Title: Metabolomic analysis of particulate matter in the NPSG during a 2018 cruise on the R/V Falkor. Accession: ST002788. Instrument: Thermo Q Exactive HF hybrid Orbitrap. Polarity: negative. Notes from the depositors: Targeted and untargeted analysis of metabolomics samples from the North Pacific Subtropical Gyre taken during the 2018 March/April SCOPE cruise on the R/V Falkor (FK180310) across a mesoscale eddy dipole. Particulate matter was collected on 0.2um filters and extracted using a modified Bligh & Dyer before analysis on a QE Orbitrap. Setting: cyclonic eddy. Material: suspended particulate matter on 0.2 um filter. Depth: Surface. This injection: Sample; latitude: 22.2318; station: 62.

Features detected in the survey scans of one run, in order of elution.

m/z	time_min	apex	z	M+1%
189.077	6.63	2.6e5	-	-
99.019	6.63	2.2e5	-	-
199.097	6.63	1.5e5	-	-
93.008	6.63	1.2e5	-	-
190.073	6.63	1.0e5	-	-
83.049	6.64	1.5e5	-	-
101.023	6.65	3.0e5	-	-
61.010	6.65	2.0e5	-	-
121.028	6.65	1.6e5	-	-
103.039	6.65	1.6e5	-	-
261.098	6.65	1.5e5	-	-
329.161	6.65	1.2e5	-	-
172.023	6.67	3.5e5	-	-
87.044	6.67	3.5e5	-	-
99.044	6.67	2.9e5	-	-
61.017	6.69	3.3e5	-	-
133.015	6.69	3.1e5	-	-
131.035	6.69	2.9e5	-	-
146.071	6.69	1.6e5	-	-
175.021	6.69	1.4e5	-	-
190.021	6.69	1.2e5	-	-
160.097	6.70	4.4e5	-	-
198.078	6.70	1.5e5	-	-
293.124	6.70	1.0e5	-	-
60.869	6.72	5.2e5	-	-
205.108	6.73	9.7e4	-	-
142.962	6.73	8.7e4	-	-
255.087	6.75	8.4e4	-	-
213.088	6.75	7.9e4	-	-
121.051	6.78	4.8e5	-	-
131.035	6.78	4.8e5	-	-
130.040	6.78	4.8e5	-	-
133.051	6.78	3.3e5	-	-
92.024	6.78	3.3e5	-	-
150.066	6.78	3.0e5	-	-
107.024	6.78	2.7e5	-	-
138.066	6.78	2.1e5	-	-
124.051	6.78	1.8e5	-	-
162.066	6.78	1.7e5	-	-
66.009	6.78	1.6e5	-	-
121.040	6.78	1.5e5	-	-
110.035	6.78	1.5e5	-	-
134.071	6.78	9.2e4	-	-
160.051	6.78	9.1e4	-	-
169.050	6.78	7.0e4	-	-
127.039	6.79	3.8e5	-	-
299.150	6.79	1.1e5	-	-
301.166	6.79	8.1e4	-	-
60.957	6.81	2.6e5	-	-
122.035	6.81	2.4e5	-	-
147.066	6.81	2.3e5	-	-
227.311	6.81	1.8e5	-	-
122.060	6.81	1.2e5	-	-
290.133	6.81	9.2e4	-	-
129.018	6.82	3.3e5	-	-
157.015	6.82	9.0e4	-	-
178.087	6.84	1.9e5	-	-
155.001	6.84	7.7e4	-	-
245.139	6.86	1.2e5	-	-
151.039	6.86	1.2e5	-	-
301.129	6.86	1.1e5	-	-
102.055	6.86	1.1e5	-	-
260.122	6.86	7.5e4	-	-
61.027	6.87	2.3e5	-	-
60.977	6.89	1.5e5	-	-
111.019	6.89	1.5e5	-	-
157.086	6.89	1.1e5	-	-
61.017	6.90	3.8e5	-	-
560.876	6.90	1.9e5	-	-
227.128	6.90	1.0e5	-	-
105.935	6.90	9.3e4	-	-
60.870	6.92	5.3e5	-	-
172.957	6.92	3.8e5	-	-
154.946	6.92	2.1e5	-	-
84.008	6.92	1.6e5	-	-
89.023	6.92	1.3e5	-	-
124.998	6.92	1.1e5	-	-
135.970	6.93	3.6e5	-	-
349.187	6.93	1.0e5	-	-
123.044	6.93	9.3e4	-	-
151.025	6.95	4.0e5	-	-
123.901	6.95	2.7e5	-	-
331.176	6.95	1.2e5	-	-
405.213	6.95	9.3e4	-	-
119.034	6.96	1.4e5	-	-
165.018	6.98	1.7e5	-	-
71.013	6.98	1.1e5	-	-
412.147	6.98	1.1e5	-	-
169.086	6.98	9.5e4	-	-
161.045	6.99	3.4e5	-	-
287.114	6.99	1.2e5	-	-
166.050	6.99	1.1e5	-	-
116.071	7.01	3.6e5	-	-
263.114	7.01	2.2e5	-	-
61.010	7.01	1.7e5	-	-
227.129	7.01	1.3e5	-	-
301.166	7.01	1.0e5	-	-
114.935	7.02	4.8e5	-	-
124.121	7.02	2.0e5	-	-
83.049	7.02	1.4e5	-	-
101.034	7.02	1.1e5	-	-
373.187	7.02	9.0e4	-	-
129.055	7.04	4.0e5	-	-
227.315	7.04	2.0e5	-	-
134.960	7.04	1.2e5	-	-
239.140	7.04	9.2e4	-	-
312.902	7.04	9.1e4	-	-
189.040	7.05	9.5e4	-	-
60.974	7.07	1.8e5	-	-
61.009	7.07	1.8e5	-	-
96.969	7.07	9.6e4	-	-
157.051	7.08	5.6e5	-	-
163.062	7.08	5.0e5	-	-
175.061	7.08	4.7e5	-	-
159.066	7.08	4.1e5	-	-
133.051	7.08	3.3e5	-	-
122.035	7.08	3.3e5	-	-
186.078	7.08	3.2e5	-	-
173.082	7.08	2.9e5	-	-
146.071	7.08	2.8e5	-	-
137.035	7.08	1.4e5	-	-
108.019	7.08	1.3e5	-	-
293.176	7.08	1.0e5	-	-
100.039	7.08	9.5e4	-	-
319.140	7.08	8.5e4	-	-
169.050	7.08	8.2e4	-	-
140.965	7.10	4.2e5	-	-
245.139	7.12	8.4e4	-	-
80.964	7.13	4.4e5	-	-
180.957	7.13	3.0e5	-	-
95.024	7.15	1.6e5	-	-
138.022	7.15	1.5e5	-	-
60.974	7.15	1.4e5	-	-
144.056	7.16	1.8e5	-	-
147.066	7.16	1.3e5	-	-
111.044	7.16	1.2e5	-	-
156.942	7.16	1.1e5	-	-
65.997	7.18	2.3e5	-	-
110.035	7.18	1.7e5	-	-
125.035	7.18	1.4e5	-	-
172.976	7.18	1.2e5	-	-
191.056	7.18	9.0e4	-	-
61.005	7.20	1.7e5	-	-
171.138	7.20	1.1e5	-	-
235.082	7.21	1.4e5	-	-
119.024	7.21	1.1e5	-	-
363.166	7.21	1.0e5	-	-
155.001	7.24	1.9e5	-	-
304.680	7.27	2.1e5	-	-
302.683	7.27	1.7e5	-	-
206.075	7.27	9.1e4	-	-
299.685	7.29	4.6e5	-	-
171.847	7.30	1.3e5	-	-
215.056	7.32	7.6e4	-	-
254.882	7.35	5.2e5	-	-
167.851	7.35	3.0e5	-	-
61.009	7.35	1.9e5	-	-
100.039	7.35	8.9e4	-	-
180.841	7.36	2.9e5	-	-
61.037	7.36	1.4e5	-	-
284.733	7.38	2.9e5	-	-
162.840	7.38	1.7e5	-	-
392.820	7.40	5.6e5	-	-
332.859	7.40	1.6e5	-	-
261.098	7.40	1.3e5	-	-
136.051	7.41	5.3e5	-	-
92.024	7.41	5.1e5	-	-
81.045	7.41	4.8e5	-	-
82.040	7.41	4.6e5	-	-
107.024	7.41	3.0e5	-	-
150.066	7.41	2.9e5	-	-
111.055	7.41	2.7e5	-	-
138.066	7.41	2.5e5	-	-
98.024	7.41	2.4e5	-	-
114.055	7.41	2.1e5	-	-
93.008	7.41	2.0e5	-	-
124.051	7.41	1.9e5	-	-
75.008	7.41	1.7e5	-	-
123.055	7.43	3.7e5	-	-
227.310	7.43	2.4e5	-	-
330.861	7.43	1.0e5	-	-
61.003	7.44	2.4e5	-	-
307.677	7.44	2.3e5	-	-
206.075	7.44	1.1e5	-	-
394.818	7.46	1.9e5	-	-
61.027	7.47	2.7e5	-	-
171.067	7.49	5.7e5	-	-
157.051	7.49	4.9e5	-	-
224.763	7.49	4.7e5	-	-
155.070	7.49	1.3e5	-	-
118.040	7.50	5.1e5	-	-
60.957	7.50	3.2e5	-	-
286.731	7.50	1.8e5	-	-
268.732	7.50	1.4e5	-	-
114.019	7.50	1.0e5	-	-
390.822	7.52	3.3e5	-	-
119.034	7.52	1.5e5	-	-
103.039	7.52	1.4e5	-	-
61.036	7.53	2.5e5	-	-
60.016	7.53	1.4e5	-	-
60.957	7.55	2.6e5	-	-
256.236	7.55	1.3e5	-	-
226.761	7.55	1.2e5	-	-
91.021	7.56	2.2e5	-	-
244.083	7.56	1.2e5	-	-
80.902	7.56	1.2e5	-	-
388.639	7.56	8.7e4	-	-
347.171	7.58	1.3e5	-	-
169.849	7.59	5.0e5	-	-
227.313	7.59	2.1e5	-	-
306.678	7.59	1.8e5	-	-
296.688	7.59	1.3e5	-	-
83.049	7.59	1.1e5	-	-
158.844	7.61	2.3e5	-	-
273.098	7.61	1.6e5	-	-
89.023	7.61	1.3e5	-	-
134.960	7.61	1.1e5	-	-
229.108	7.61	1.1e5	-	-
121.028	7.62	1.5e5	-	-
61.027	7.64	2.7e5	-	-
330.862	7.64	1.4e5	-	-
414.164	7.64	1.4e5	-	-
157.086	7.64	1.1e5	-	-
60.974	7.65	1.6e5	-	-
129.091	7.65	1.5e5	-	-
60.979	7.65	1.4e5	-	-
335.172	7.65	1.3e5	-	-
180.066	7.67	2.7e5	-	-
178.843	7.68	2.7e5	-	-
80.929	7.68	1.0e5	-	-
61.017	7.70	2.1e5	-	-
61.010	7.70	1.2e5	-	-
75.993	7.72	3.5e5	-	-
119.034	7.72	1.2e5	-	-
134.960	7.73	1.3e5	-	-
61.027	7.75	2.5e5	-	-
123.901	7.75	2.1e5	-	-
346.872	7.75	1.5e5	-	-
60.016	7.75	1.3e5	-	-
132.983	7.76	2.8e5	-	-
61.010	7.76	1.9e5	-	-
217.072	7.76	1.0e5	-	-
82.029	7.78	4.5e5	-	-
124.051	7.78	3.8e5	-	-
65.997	7.78	3.4e5	-	-
220.767	7.78	3.0e5	-	-
110.035	7.78	3.0e5	-	-
162.066	7.78	2.5e5	-	-
60.975	7.78	2.0e5	-	-
306.678	7.78	1.4e5	-	-
117.054	7.78	9.4e4	-	-
76.990	7.79	4.2e5	-	-
201.113	7.79	2.3e5	-	-
171.138	7.79	1.3e5	-	-
60.869	7.81	3.0e5	-	-
253.093	7.81	2.5e5	-	-
348.870	7.81	1.5e5	-	-
185.154	7.81	9.1e4	-	-
235.119	7.81	7.4e4	-	-
257.734	7.82	4.0e5	-	-
128.034	7.82	1.1e5	-	-
259.732	7.84	3.7e5	-	-
237.124	7.84	1.3e5	-	-
74.024	7.84	1.0e5	-	-
125.899	7.84	9.9e4	-	-
261.729	7.85	1.6e5	-	-
265.737	7.85	1.5e5	-	-
284.268	7.85	1.1e5	-	-
118.040	7.87	4.2e5	-	-
180.812	7.87	2.6e5	-	-
255.736	7.87	1.7e5	-	-
90.008	7.87	1.4e5	-	-
146.035	7.87	9.9e4	-	-
157.051	7.88	5.6e5	-	-
163.062	7.88	5.5e5	-	-
105.045	7.88	5.5e5	-	-
121.051	7.88	5.3e5	-	-
134.035	7.88	5.1e5	-	-
171.067	7.88	5.0e5	-	-
131.035	7.88	4.5e5	-	-
68.013	7.88	4.5e5	-	-
133.051	7.88	4.3e5	-	-
94.913	7.88	3.9e5	-	-
186.078	7.88	3.7e5	-	-
96.911	7.88	3.5e5	-	-
122.035	7.88	3.4e5	-	-
121.040	7.88	3.3e5	-	-
107.024	7.88	3.3e5	-	-
111.055	7.88	2.9e5	-	-
147.067	7.88	2.8e5	-	-
95.024	7.88	2.8e5	-	-
93.008	7.88	2.6e5	-	-
144.056	7.88	2.4e5	-	-
125.035	7.88	2.3e5	-	-
98.024	7.88	2.1e5	-	-
172.062	7.88	2.0e5	-	-
138.066	7.88	2.0e5	-	-
149.046	7.88	1.9e5	-	-
216.089	7.88	1.9e5	-	-
146.071	7.88	1.8e5	-	-
198.078	7.88	1.8e5	-	-
96.056	7.88	1.8e5	-	-
116.024	7.88	1.7e5	-	-
137.035	7.88	1.7e5	-	-
114.019	7.88	1.5e5	-	-
160.051	7.88	1.4e5	-	-
97.040	7.88	1.2e5	-	-
99.019	7.88	1.2e5	-	-
111.019	7.88	1.2e5	-	-
165.077	7.88	1.0e5	-	-
184.062	7.88	1.0e5	-	-
150.030	7.88	9.5e4	-	-
214.080	7.88	9.2e4	-	-
191.093	7.88	9.1e4	-	-
215.781	7.90	1.8e5	-	-
263.739	7.90	1.6e5	-	-
160.842	7.91	3.6e5	-	-
211.786	7.91	1.4e5	-	-
157.015	7.91	1.2e5	-	-
229.108	7.91	1.1e5	-	-
213.784	7.93	2.6e5	-	-
155.001	7.93	1.7e5	-	-
178.815	7.94	4.8e5	-	-
291.145	7.94	9.6e4	-	-
100.039	7.94	7.1e4	-	-
121.028	7.96	1.5e5	-	-
166.036	7.96	1.3e5	-	-
60.974	7.96	1.2e5	-	-
150.950	7.96	8.5e4	-	-
335.172	7.96	7.8e4	-	-
176.817	7.97	3.1e5	-	-
60.957	7.97	1.5e5	-	-
227.310	7.97	1.4e5	-	-
74.961	7.99	3.0e5	-	-
156.873	7.99	1.5e5	-	-
76.958	7.99	1.1e5	-	-
321.156	7.99	1.0e5	-	-
347.171	7.99	8.4e4	-	-
221.787	8.00	1.7e5	-	-
391.198	8.00	6.5e4	-	-
219.790	8.02	2.6e5	-	-
134.894	8.02	2.5e5	-	-
217.792	8.02	1.1e5	-	-
218.896	8.04	6.9e4	-	-
61.027	8.05	2.0e5	-	-
374.869	8.05	1.9e5	-	-
197.807	8.05	1.2e5	-	-
137.940	8.05	1.1e5	-	-
201.858	8.05	1.1e5	-	-
241.108	8.05	8.7e4	-	-
222.784	8.07	4.6e5	-	-
136.862	8.07	3.1e5	-	-
376.867	8.07	1.9e5	-	-
124.051	8.07	1.3e5	-	-
193.071	8.07	1.3e5	-	-
375.869	8.07	9.7e4	-	-
136.891	8.07	8.3e4	-	-
137.035	8.07	7.6e4	-	-
140.965	8.07	7.5e4	-	-
130.040	8.08	4.5e5	-	-
131.035	8.08	3.9e5	-	-
171.067	8.08	3.3e5	-	-
65.997	8.08	2.1e5	-	-
330.862	8.08	1.9e5	-	-
162.066	8.08	1.6e5	-	-
146.071	8.08	1.0e5	-	-
225.089	8.08	8.9e4	-	-
345.156	8.08	8.5e4	-	-
100.039	8.08	7.8e4	-	-
111.055	8.08	7.0e4	-	-
135.970	8.10	2.0e5	-	-
117.055	8.10	7.3e4	-	-
60.870	8.13	4.3e5	-	-
257.103	8.13	7.2e4	-	-
199.097	8.13	6.4e4	-	-
60.967	8.14	4.5e5	-	-
356.858	8.14	1.7e5	-	-
229.048	8.14	1.3e5	-	-
358.856	8.14	1.3e5	-	-
119.034	8.14	9.3e4	-	-
103.039	8.14	8.0e4	-	-
209.934	8.14	7.9e4	-	-
298.889	8.14	7.7e4	-	-
178.833	8.16	5.2e5	-	-
210.931	8.16	2.8e5	-	-
171.831	8.16	1.9e5	-	-
61.036	8.16	1.3e5	-	-
288.909	8.16	1.2e5	-	-
357.859	8.16	8.6e4	-	-
60.980	8.16	8.5e4	-	-
111.044	8.16	8.3e4	-	-
165.019	8.16	7.1e4	-	-
268.762	8.16	6.2e4	-	-
169.833	8.17	4.4e5	-	-
167.836	8.17	3.6e5	-	-
131.035	8.17	2.1e5	-	-
93.008	8.17	1.2e5	-	-
198.078	8.17	1.1e5	-	-
182.093	8.17	1.0e5	-	-
144.056	8.17	8.6e4	-	-
